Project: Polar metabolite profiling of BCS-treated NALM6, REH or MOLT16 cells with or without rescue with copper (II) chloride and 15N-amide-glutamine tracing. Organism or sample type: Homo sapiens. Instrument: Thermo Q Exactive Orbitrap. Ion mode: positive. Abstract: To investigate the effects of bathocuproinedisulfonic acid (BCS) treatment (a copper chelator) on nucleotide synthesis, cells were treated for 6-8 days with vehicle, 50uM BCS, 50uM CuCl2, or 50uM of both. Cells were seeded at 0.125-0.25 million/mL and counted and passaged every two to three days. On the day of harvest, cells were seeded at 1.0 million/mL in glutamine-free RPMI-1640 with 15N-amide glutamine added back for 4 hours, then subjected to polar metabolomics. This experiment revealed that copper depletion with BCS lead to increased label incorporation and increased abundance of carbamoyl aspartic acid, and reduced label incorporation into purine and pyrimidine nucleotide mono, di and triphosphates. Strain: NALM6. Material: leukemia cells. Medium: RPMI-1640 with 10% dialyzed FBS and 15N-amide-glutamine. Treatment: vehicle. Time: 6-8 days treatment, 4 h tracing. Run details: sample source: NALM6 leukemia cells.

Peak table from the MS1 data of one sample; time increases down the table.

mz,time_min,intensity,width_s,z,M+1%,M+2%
672.270,1.74,2.2e5,7,-,-,-
89.618,1.74,1.9e5,10,-,-,-
820.580,1.74,1.8e5,26,-,-,-
761.509,1.74,1.7e5,12,-,-,-
89.840,1.74,1.5e5,22,-,-,-
842.578,1.74,1.5e5,9,-,-,-
85.505,1.74,1.3e5,34,-,-,-
88.513,1.74,1.1e5,13,-,-,-
89.842,1.77,7.0e5,25,-,-,-
794.563,1.77,6.9e5,29,1,53,-
86.951,1.77,6.7e5,26,-,-,-
774.629,1.77,6.6e5,47,1,47,-
792.549,1.77,6.6e5,41,1,61,-
804.549,1.77,5.8e5,20,1,58,-
742.534,1.77,5.6e5,29,1,47,-
822.632,1.77,5.6e5,28,1,60,-
720.548,1.77,5.4e5,34,1,43,-
87.175,1.77,5.4e5,26,-,-,-
754.530,1.77,5.3e5,25,1,60,-
800.610,1.77,4.8e5,29,1,51,29
882.598,1.77,4.8e5,18,1,52,-
778.567,1.77,4.5e5,38,-,-,-
664.457,1.77,4.4e5,22,-,-,-
190.050,1.77,4.2e5,32,-,-,-
449.336,1.77,4.1e5,12,-,-,-
84.396,1.77,4.0e5,9,-,-,-
538.520,1.77,3.8e5,20,-,-,-
89.953,1.77,3.8e5,12,-,-,-
90.177,1.77,3.8e5,12,-,-,-
78.174,1.77,3.4e5,9,-,-,-
691.308,1.77,2.9e5,12,-,-,-
184.070,1.77,2.8e5,41,-,-,-
82.955,1.77,2.6e5,45,-,-,-
539.524,1.77,2.6e5,17,-,-,-
85.398,1.77,2.5e5,26,-,-,-
84.731,1.77,2.5e5,39,-,-,-
822.596,1.77,2.4e5,26,1,70,-
79.841,1.77,2.3e5,31,-,-,-
684.198,1.77,2.2e5,13,1,59,-
92.509,1.77,2.1e5,16,-,-,-
